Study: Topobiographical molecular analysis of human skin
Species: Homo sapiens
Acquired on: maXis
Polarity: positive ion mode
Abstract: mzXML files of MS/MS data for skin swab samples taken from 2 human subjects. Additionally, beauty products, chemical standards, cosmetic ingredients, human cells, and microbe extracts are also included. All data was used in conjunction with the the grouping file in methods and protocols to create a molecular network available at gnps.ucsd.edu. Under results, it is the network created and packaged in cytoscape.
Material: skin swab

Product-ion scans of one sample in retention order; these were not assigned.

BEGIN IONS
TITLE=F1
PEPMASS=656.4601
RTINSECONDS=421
91.056 8
124.083 10
133.087 15
177.119 7
183.095 7
209.128 7
285.197 7
311.226 10
330.252 9
338.118 13
345.319 7
365.133 30
378.210 9
488.296 9
566.376 8
605.410 7
638.374 8
641.451 8
647.434 12
653.463 100
653.964 72
654.466 43
END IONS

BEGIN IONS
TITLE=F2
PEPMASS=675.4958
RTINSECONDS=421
95.052 5
109.099 6
133.111 5
145.103 6
163.070 6
188.144 6
196.086 6
197.137 6
235.177 6
287.185 6
337.104 46
338.111 12
343.151 9
343.216 5
365.136 100
366.137 8
451.214 5
659.424 5
664.066 7
672.489 6
672.543 8
673.526 6
END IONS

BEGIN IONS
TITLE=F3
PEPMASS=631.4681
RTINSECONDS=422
102.068 3
133.089 5
243.097 2
243.125 3
261.109 23
262.117 8
277.217 3
287.091 5
337.102 7
338.112 4
386.165 2
409.125 21
410.128 7
411.133 3
450.389 2
468.402 3
507.202 8
508.202 3
622.940 3
625.402 3
628.498 2
629.237 100
END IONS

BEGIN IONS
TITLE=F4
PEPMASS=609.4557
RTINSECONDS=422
105.034 22
133.085 37
163.074 85
164.077 15
177.110 22
221.119 56
255.223 18
298.312 20
311.258 21
369.132 19
377.209 21
395.366 100
396.370 49
411.361 18
436.774 15
447.385 28
515.848 15
531.391 28
559.352 16
600.924 60
601.430 45
603.397 31
END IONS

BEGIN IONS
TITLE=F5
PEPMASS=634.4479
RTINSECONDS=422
133.086 9
311.248 10
337.104 12
338.106 12
339.103 10
410.131 12
411.135 12
419.227 12
421.943 9
451.393 14
476.832 10
481.268 10
509.212 10
510.196 10
622.937 14
623.440 19
631.235 27
631.447 100
631.953 55
632.251 16
632.415 20
632.454 59
END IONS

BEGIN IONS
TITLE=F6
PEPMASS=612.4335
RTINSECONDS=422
102.066 10
133.087 15
157.101 8
159.116 8
177.112 7
253.188 8
255.207 8
289.163 9
295.226 7
395.365 59
396.368 21
397.376 7
411.387 8
429.367 8
447.380 16
600.922 26
601.421 10
603.397 8
603.894 7
609.436 93
609.939 100
610.437 52
END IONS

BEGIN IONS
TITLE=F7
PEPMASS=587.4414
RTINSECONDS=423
97.103 15
102.068 31
133.086 61
221.139 22
257.266 19
377.213 17
411.365 25
415.272 17
421.237 15
424.823 15
427.308 18
480.803 16
483.278 18
509.402 19
526.889 15
578.906 100
579.411 44
579.912 31
581.386 45
581.894 42
582.398 33
585.330 17
END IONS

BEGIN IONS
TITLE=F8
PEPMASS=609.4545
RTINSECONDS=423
102.066 10
105.032 9
125.137 10
133.086 27
159.001 10
159.116 10
163.076 33
256.257 17
374.338 11
393.359 10
395.364 100
396.369 35
397.373 18
411.365 29
412.368 24
429.372 17
430.245 10
447.382 41
448.383 15
531.389 20
600.921 31
607.419 23
END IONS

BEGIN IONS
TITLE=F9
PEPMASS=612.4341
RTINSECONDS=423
95.088 12
113.129 11
124.084 11
133.086 24
134.065 11
177.109 21
256.267 16
273.225 11
377.214 15
395.367 100
396.371 26
397.375 15
411.359 12
429.369 12
531.384 74
532.388 32
603.411 16
603.897 15
609.436 84
609.939 52
610.445 24
610.933 17
END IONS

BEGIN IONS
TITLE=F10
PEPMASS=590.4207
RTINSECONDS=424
102.068 7
133.085 12
166.087 6
221.134 5
265.194 5
334.305 4
337.103 10
377.207 6
411.358 11
457.309 4
480.802 5
494.296 5
578.910 15
579.413 22
580.413 5
581.390 14
581.889 4
582.389 4
587.425 85
587.924 100
587.982 7
588.425 41
END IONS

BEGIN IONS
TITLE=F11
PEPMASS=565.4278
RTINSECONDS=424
117.091 14
124.081 10
133.086 39
177.111 18
283.157 15
289.167 15
309.214 9
333.188 20
377.217 17
419.233 14
443.290 12
458.787 21
465.268 15
549.400 11
556.895 100
557.399 70
557.896 32
559.377 47
559.884 21
560.376 17
562.340 12
562.805 10
END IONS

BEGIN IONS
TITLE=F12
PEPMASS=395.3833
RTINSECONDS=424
105.070 52
107.084 35
109.103 22
133.084 38
145.101 37
151.148 23
157.099 28
159.114 45
185.132 28
195.122 100
196.127 50
199.147 35
213.166 39
214.167 32
219.198 23
233.242 25
261.262 38
275.272 26
311.273 29
325.297 22
377.326 86
378.326 34
END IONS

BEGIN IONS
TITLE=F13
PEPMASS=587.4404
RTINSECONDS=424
102.068 48
115.073 46
124.083 52
133.085 95
136.080 46
195.113 43
240.133 43
241.207 46
289.160 48
317.178 54
404.748 44
509.404 56
536.415 46
548.883 59
578.920 91
579.416 100
581.387 85
581.891 69
584.479 72
585.359 44
585.401 52
585.819 50
END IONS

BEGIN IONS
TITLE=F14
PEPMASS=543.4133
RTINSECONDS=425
102.067 11
123.084 5
133.087 20
177.113 16
221.138 8
289.158 5
303.143 5
327.764 7
331.170 5
337.102 6
419.218 5
436.772 15
437.272 8
491.366 5
534.882 100
535.387 53
535.884 20
536.390 7
537.363 31
537.868 13
538.356 9
541.402 5
END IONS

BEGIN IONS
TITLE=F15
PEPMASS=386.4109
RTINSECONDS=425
95.086 9
118.089 4
123.117 6
147.112 4
153.171 6
172.119 5
173.133 5
184.884 5
233.191 5
247.153 5
298.285 4
323.192 5
333.285 6
338.376 7
339.377 5
350.372 12
351.379 5
358.206 6
368.304 4
368.386 100
369.390 46
370.392 6
END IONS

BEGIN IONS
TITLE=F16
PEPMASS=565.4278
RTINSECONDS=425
133.090 23
135.117 12
157.111 14
168.105 12
177.111 43
182.070 12
283.173 13
322.171 12
327.755 12
353.222 12
374.270 12
385.788 14
461.766 14
475.301 12
506.534 13
534.878 13
556.896 100
557.402 31
558.399 21
559.373 25
562.891 16
563.402 13
END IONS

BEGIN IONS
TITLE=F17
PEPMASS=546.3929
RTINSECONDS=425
102.067 7
117.090 7
124.081 6
133.085 24
177.112 6
221.143 8
285.280 6
327.762 6
329.312 6
377.216 9
437.275 8
525.296 7
534.884 33
535.386 33
535.889 22
536.388 9
537.363 28
537.862 17
538.367 10
543.397 100
543.901 88
544.401 50
END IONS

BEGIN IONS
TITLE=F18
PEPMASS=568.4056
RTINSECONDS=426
121.085 22
134.093 16
135.096 18
251.126 17
253.204 20
254.144 18
347.017 17
393.228 19
402.747 22
422.246 17
469.369 25
529.183 17
548.369 26
554.445 17
556.894 51
557.401 27
559.874 38
565.362 34
565.413 100
565.912 78
566.348 19
566.421 20
END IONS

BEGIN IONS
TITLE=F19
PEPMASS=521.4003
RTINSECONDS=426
102.066 6
117.090 4
133.086 12
177.112 7
221.140 4
254.142 4
285.279 4
327.761 4
330.236 4
350.281 4
377.212 5
406.251 7
414.762 4
417.238 5
504.360 4
512.870 100
513.371 47
513.871 26
514.380 7
515.348 27
515.850 16
516.348 7
END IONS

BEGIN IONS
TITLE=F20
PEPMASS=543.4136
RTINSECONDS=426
102.064 21
133.085 25
177.112 19
219.207 13
221.142 15
232.135 14
305.756 14
436.776 17
501.277 17
520.796 14
523.426 18
525.373 15
534.884 100
535.385 72
535.885 27
536.383 13
537.363 48
537.857 20
540.395 18
540.450 15
541.366 23
541.450 17
END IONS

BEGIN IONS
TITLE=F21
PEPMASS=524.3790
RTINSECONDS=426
133.085 24
177.111 6
199.124 6
254.144 6
285.277 8
333.186 7
377.210 8
414.762 5
417.239 7
491.361 6
512.872 48
513.374 52
513.878 24
514.374 6
514.866 5
515.349 24
515.850 30
516.347 11
516.848 11
521.384 95
521.888 100
522.387 32
END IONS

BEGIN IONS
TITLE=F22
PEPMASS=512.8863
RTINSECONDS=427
133.086 100
165.123 25
177.110 41
241.250 27
243.154 50
276.161 26
285.283 34
298.168 36
327.758 37
328.266 25
329.310 28
406.255 50
415.266 25
417.239 34
418.292 35
438.325 30
504.862 53
509.335 27
509.840 35
510.332 50
510.405 27
511.331 29
END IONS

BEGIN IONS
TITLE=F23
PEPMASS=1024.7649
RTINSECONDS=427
113.131 80
133.085 73
189.054 70
205.063 73
209.120 70
223.003 93
267.029 77
284.141 70
285.272 73
292.170 80
307.140 70
359.162 70
363.156 70
367.233 93
386.401 70
400.329 70
507.371 80
609.394 77
802.393 100
971.482 97
1021.627 87
1021.723 83
END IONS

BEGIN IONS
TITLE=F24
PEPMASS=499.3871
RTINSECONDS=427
102.069 4
133.086 14
177.111 7
230.153 4
232.131 3
276.156 4
285.280 4
327.760 3
339.718 3
392.748 8
393.248 3
395.225 7
395.727 4
482.849 4
490.858 100
491.359 42
491.862 21
492.362 5
493.337 42
493.838 14
494.337 6
497.364 3
END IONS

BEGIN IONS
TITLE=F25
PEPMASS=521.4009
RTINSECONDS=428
95.089 8
102.069 9
109.101 9
122.060 8
133.089 26
144.078 8
177.109 11
194.136 8
199.124 9
212.152 8
221.143 9
232.132 8
307.255 8
406.735 8
485.362 12
495.393 9
512.870 100
513.370 56
513.877 32
515.352 74
515.560 9
515.847 25
END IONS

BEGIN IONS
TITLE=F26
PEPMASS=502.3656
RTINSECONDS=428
133.086 15
177.112 17
221.141 11
265.163 9
285.280 9
289.161 6
377.209 8
384.231 7
392.750 12
481.265 6
482.846 7
490.858 59
491.359 64
491.861 35
492.360 8
493.336 55
493.837 44
494.340 18
494.835 8
499.374 100
499.873 77
500.376 30
END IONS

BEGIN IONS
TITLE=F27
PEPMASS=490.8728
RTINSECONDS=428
177.109 78
197.228 33
201.161 32
221.139 67
230.147 40
269.250 54
305.752 33
327.758 32
329.303 27
384.236 100
384.739 44
392.747 84
393.748 33
395.227 45
438.342 30
446.832 32
473.366 40
482.347 55
482.849 36
483.339 33
488.322 33
489.309 58
END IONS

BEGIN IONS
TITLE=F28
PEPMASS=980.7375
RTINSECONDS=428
133.066 60
133.088 100
134.083 52
177.123 62
207.212 52
250.047 55
265.161 52
291.165 57
302.295 60
338.382 52
372.299 52
386.391 57
387.403 52
395.368 55
410.175 57
437.318 52
507.313 52
629.409 60
634.322 55
884.605 71
963.691 60
964.687 57
END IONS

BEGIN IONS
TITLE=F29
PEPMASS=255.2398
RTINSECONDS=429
97.101 18
109.101 22
111.082 24
111.116 21
121.101 41
123.118 23
125.096 50
135.117 67
139.112 33
143.106 17
149.132 74
150.135 20
151.145 26
153.128 28
163.077 21
163.149 25
167.143 18
177.164 29
181.158 27
195.172 18
219.211 100
237.222 46
END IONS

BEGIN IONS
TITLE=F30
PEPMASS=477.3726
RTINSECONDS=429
133.087 15
144.075 5
177.112 9
221.140 10
232.131 7
276.158 6
285.280 5
333.194 5
362.220 8
370.737 15
371.236 9
373.214 9
393.802 5
460.330 6
462.390 5
468.845 100
469.346 83
469.847 23
470.351 10
471.323 44
471.823 41
472.324 9
END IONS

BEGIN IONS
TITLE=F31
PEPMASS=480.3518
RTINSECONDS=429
133.085 29
177.112 15
221.140 8
285.278 7
327.754 8
362.724 9
370.737 13
371.740 8
373.214 15
373.715 9
377.214 9
460.326 8
468.844 100
469.347 57
469.849 31
470.345 10
471.322 91
471.823 56
472.326 13
477.361 65
477.859 54
478.363 19
END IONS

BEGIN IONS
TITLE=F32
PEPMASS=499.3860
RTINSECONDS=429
108.078 16
133.088 22
142.086 24
154.084 32
172.101 18
177.096 22
255.230 15
306.259 16
329.311 22
371.260 17
384.740 15
395.233 28
416.326 15
458.308 15
462.388 16
482.385 89
483.386 76
490.855 100
491.353 63
493.337 69
496.414 34
497.346 26
END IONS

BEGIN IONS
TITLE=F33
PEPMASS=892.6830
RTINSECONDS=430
117.092 14
133.086 29
177.112 11
221.141 15
241.253 8
285.279 17
327.209 11
329.299 16
353.222 8
397.239 8
875.629 100
876.637 33
877.632 19
END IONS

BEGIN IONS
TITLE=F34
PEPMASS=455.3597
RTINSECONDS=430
102.067 5
133.085 18
166.089 6
177.113 6
298.172 7
325.289 10
329.304 6
340.210 11
340.712 7
348.723 15
349.225 6
351.201 15
351.702 5
438.326 8
439.344 5
446.832 100
447.331 52
447.832 15
448.331 5
449.310 66
449.813 27
450.312 6
END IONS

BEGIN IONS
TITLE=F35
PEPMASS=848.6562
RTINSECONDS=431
125.133 9
133.086 45
161.119 9
177.112 22
178.115 11
197.223 14
221.135 16
241.249 15
285.277 20
309.191 16
329.304 34
353.221 18
365.132 9
397.246 9
441.263 13
831.603 100
832.603 51
833.616 13
END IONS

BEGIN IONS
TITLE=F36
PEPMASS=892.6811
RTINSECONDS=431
111.123 42
123.079 37
163.988 42
254.147 39
259.202 42
267.185 42
330.120 39
367.133 54
395.209 42
437.277 41
511.347 39
516.246 39
578.358 39
686.311 39
726.318 42
740.105 46
757.340 47
771.859 39
869.123 42
875.640 100
876.628 90
889.555 71
END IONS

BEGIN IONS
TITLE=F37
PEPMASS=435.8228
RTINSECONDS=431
133.088 10
177.112 6
188.104 6
221.135 5
233.067 5
251.082 5
276.159 5
321.122 5
326.711 5
329.186 11
329.687 5
352.245 5
416.303 6
416.801 7
417.338 10
424.820 16
425.318 26
425.823 8
427.296 100
427.798 24
428.305 9
433.335 9
END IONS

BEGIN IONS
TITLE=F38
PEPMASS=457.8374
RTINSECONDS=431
85.058 24
133.090 31
151.042 27
177.112 30
188.104 29
199.147 27
287.182 30
340.209 32
351.192 29
352.202 39
421.346 59
439.353 50
441.327 29
446.827 100
447.338 81
447.838 51
448.343 31
449.307 85
449.808 44
455.196 47
455.347 63
455.840 40
END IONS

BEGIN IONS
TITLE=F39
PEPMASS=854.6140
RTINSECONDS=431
133.087 18
135.084 15
159.101 15
160.977 16
161.059 18
220.129 16
307.259 17
326.287 16
337.103 18
403.226 17
450.036 19
543.349 16
693.497 18
719.849 16
743.419 17
833.592 19
834.612 21
850.635 100
851.641 91
852.531 23
852.590 16
852.649 37
END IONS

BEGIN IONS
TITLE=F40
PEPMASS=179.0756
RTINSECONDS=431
89.035 5
103.052 6
104.050 6
118.042 9
133.063 12
137.060 7
161.060 100
162.061 17
END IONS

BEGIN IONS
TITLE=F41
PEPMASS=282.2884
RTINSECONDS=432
95.086 14
97.101 15
111.080 20
111.117 23
114.091 28
121.100 19
123.117 15
125.095 18
128.106 28
135.116 29
142.123 15
149.132 27
163.148 15
167.143 16
170.153 19
177.164 15
191.181 19
226.214 13
247.241 74
248.246 26
265.253 100
266.256 26
END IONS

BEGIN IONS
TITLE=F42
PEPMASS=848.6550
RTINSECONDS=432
133.094 28
155.108 15
177.113 20
208.123 15
283.163 17
285.191 16
293.178 21
305.272 16
354.224 21
377.168 15
389.232 15
425.333 15
428.231 19
515.396 23
516.245 15
516.384 23
563.998 16
565.353 17
577.818 18
831.599 100
832.606 46
833.616 15
END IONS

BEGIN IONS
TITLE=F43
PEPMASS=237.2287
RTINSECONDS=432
97.067 17
105.033 21
109.100 26
116.972 11
121.101 38
123.115 22
135.117 38
138.140 11
147.115 12
151.155 12
163.078 21
163.147 17
164.079 12
164.151 13
190.006 13
193.182 12
195.063 11
203.131 13
219.130 12
219.210 100
220.216 28
227.047 12
END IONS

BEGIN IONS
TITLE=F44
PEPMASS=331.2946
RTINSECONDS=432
93.074 5
105.034 30
109.101 10
123.115 9
125.135 5
127.147 5
137.132 5
141.164 5
145.096 5
149.060 100
150.064 11
151.151 7
165.018 6
239.236 58
240.239 9
241.241 5
257.248 15
275.259 5
313.274 74
314.276 8
315.274 10
317.196 6
END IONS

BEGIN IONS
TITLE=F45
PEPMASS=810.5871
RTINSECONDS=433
122.109 15
124.125 14
179.119 16
184.075 18
199.121 19
321.261 15
475.847 17
479.345 25
483.340 33
484.349 21
485.362 16
505.371 17
567.308 18
616.487 15
789.588 18
790.583 17
805.620 22
806.611 100
807.499 26
807.542 16
807.614 90
808.613 20
END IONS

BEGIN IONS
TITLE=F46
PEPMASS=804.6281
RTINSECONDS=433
91.054 10
97.102 13
133.085 35
139.154 10
161.118 10
177.109 16
265.165 10
282.284 11
285.277 11
293.182 14
309.188 14
311.187 22
391.251 12
397.249 13
463.340 10
474.309 10
504.290 11
703.442 10
787.574 100
788.580 30
802.524 14
802.573 10
END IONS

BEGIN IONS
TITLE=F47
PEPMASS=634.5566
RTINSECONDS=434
121.101 9
131.009 8
172.015 9
183.979 8
196.084 8
209.082 9
233.090 8
244.165 8
284.101 8
304.258 13
305.269 11
311.194 8
325.203 8
353.269 100
354.276 12
361.098 10
440.263 8
471.377 9
543.845 8
631.400 10
631.481 11
632.469 23
END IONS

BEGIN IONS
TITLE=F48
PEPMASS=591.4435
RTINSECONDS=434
107.050 3
109.102 2
411.362 100
412.365 29
413.371 5
429.371 14
430.377 4
END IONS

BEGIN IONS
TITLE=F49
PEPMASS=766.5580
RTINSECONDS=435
102.064 23
136.867 21
181.134 26
183.101 21
221.136 24
232.132 21
263.119 24
280.217 21
298.876 21
354.396 25
380.197 21
449.357 23
456.343 20
470.281 24
548.748 20
566.793 20
625.405 21
742.997 20
745.573 23
749.498 23
762.584 100
763.577 57
END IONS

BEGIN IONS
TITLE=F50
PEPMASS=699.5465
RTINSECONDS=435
117.091 30
133.085 94
134.089 19
141.162 23
155.175 19
177.112 100
178.115 25
221.137 73
239.149 21
241.252 27
265.166 40
266.171 23
269.247 48
285.278 84
286.282 31
309.189 27
328.205 19
329.303 91
330.308 27
373.335 24
503.301 43
505.305 20
END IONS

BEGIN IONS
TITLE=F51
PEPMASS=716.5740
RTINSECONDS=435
117.091 8
131.070 5
133.087 19
134.090 9
161.119 6
177.111 29
197.225 5
221.137 20
241.251 8
265.166 19
285.279 26
309.191 7
329.306 13
353.223 5
441.266 5
503.307 13
699.524 100
700.528 47
701.529 14
702.527 6
713.446 4
END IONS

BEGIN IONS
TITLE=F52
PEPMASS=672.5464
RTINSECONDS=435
133.086 10
161.116 5
177.111 12
197.227 3
221.137 8
223.152 3
241.249 3
242.254 3
265.163 11
285.278 14
286.284 3
309.192 6
329.304 9
330.308 3
353.222 3
397.242 4
459.279 8
460.283 4
611.475 3
655.499 100
656.503 36
657.507 7
END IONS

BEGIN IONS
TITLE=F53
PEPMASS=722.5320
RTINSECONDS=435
133.086 44
175.100 34
205.094 36
221.140 34
230.125 34
253.185 34
271.165 40
291.148 40
330.955 34
335.131 34
337.108 43
365.137 73
381.104 54
419.040 37
471.321 37
512.428 40
513.440 49
701.533 97
718.553 99
719.558 100
719.903 37
720.558 53
END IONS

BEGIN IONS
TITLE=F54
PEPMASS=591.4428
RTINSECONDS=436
97.028 5
107.083 8
111.079 8
119.087 5
133.085 5
144.073 5
155.085 6
157.104 12
161.132 7
173.130 5
176.075 5
317.148 5
393.358 7
394.359 6
395.365 5
411.363 100
412.366 25
413.366 9
429.365 14
430.376 6
588.453 7
589.428 5
END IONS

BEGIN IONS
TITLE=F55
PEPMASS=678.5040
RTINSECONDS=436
311.200 8
337.105 42
338.110 11
365.135 100
366.139 13
367.141 8
657.502 7
674.528 20
675.439 7
675.536 31
676.525 8
END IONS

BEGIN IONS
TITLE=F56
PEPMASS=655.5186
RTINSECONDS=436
133.085 100
161.120 19
177.114 85
197.225 28
221.138 59
265.164 38
269.246 30
283.173 20
285.279 82
286.284 42
309.191 41
327.196 19
329.305 95
330.313 25
337.105 16
353.219 21
373.331 23
415.260 20
441.266 21
459.278 57
460.286 29
611.470 25
END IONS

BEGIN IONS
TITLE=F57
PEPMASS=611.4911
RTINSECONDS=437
127.148 17
133.085 100
134.088 15
139.145 25
141.164 15
175.092 16
177.112 69
221.137 34
241.253 28
265.164 52
269.250 20
285.279 50
286.281 26
309.192 28
327.203 23
329.306 51
330.310 31
397.246 14
415.255 48
567.444 22
595.439 19
609.397 21
END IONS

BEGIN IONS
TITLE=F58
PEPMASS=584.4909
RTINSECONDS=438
117.091 3
133.085 15
177.111 20
205.143 3
221.137 6
265.165 6
283.175 3
285.278 19
286.284 3
309.193 4
327.199 4
329.304 13
330.309 4
353.219 3
371.227 19
372.230 4
391.340 3
483.368 3
523.419 3
567.445 100
568.449 36
569.451 10
END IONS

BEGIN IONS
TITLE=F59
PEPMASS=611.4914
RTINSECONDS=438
113.133 27
133.085 100
134.085 13
135.096 20
161.118 28
177.113 72
178.114 42
197.225 29
221.136 33
265.165 27
269.243 25
285.280 47
286.279 27
309.187 17
329.302 37
330.307 16
353.219 17
371.223 24
372.233 19
415.254 67
523.418 36
567.439 30
END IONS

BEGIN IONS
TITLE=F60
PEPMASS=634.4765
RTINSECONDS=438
133.096 42
151.106 49
190.122 51
251.088 45
264.081 42
330.333 49
399.760 47
433.986 49
451.328 42
467.315 42
471.261 44
569.437 45
614.489 76
615.482 60
630.452 45
630.496 60
631.432 42
631.499 100
632.240 47
632.410 100
632.498 75
632.939 82
END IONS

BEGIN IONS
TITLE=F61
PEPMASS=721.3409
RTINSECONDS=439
105.034 66
123.042 15
129.054 10
177.090 100
178.095 21
179.094 13
204.082 9
232.077 43
233.075 8
250.086 74
251.089 18
345.134 13
365.133 41
377.197 15
378.196 23
379.203 17
399.177 8
506.230 9
599.282 10
717.358 9
718.367 12
719.484 9
END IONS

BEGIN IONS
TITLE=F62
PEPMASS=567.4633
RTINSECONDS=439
133.085 100
135.135 12
177.113 50
178.119 14
197.226 17
205.083 16
221.138 20
232.075 11
241.252 26
265.162 27
285.280 45
286.289 12
327.204 14
329.303 35
330.309 17
371.229 39
372.230 21
385.312 15
430.262 12
435.365 13
523.412 16
565.377 12
END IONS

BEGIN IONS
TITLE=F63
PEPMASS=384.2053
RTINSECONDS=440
91.056 12
105.069 11
129.071 14
133.013 11
139.149 15
144.090 13
238.212 14
252.093 22
272.065 100
273.072 16
274.074 15
285.134 12
290.087 19
297.136 14
319.173 14
325.204 15
340.199 12
340.257 12
340.338 14
341.164 12
368.384 14
381.217 12
END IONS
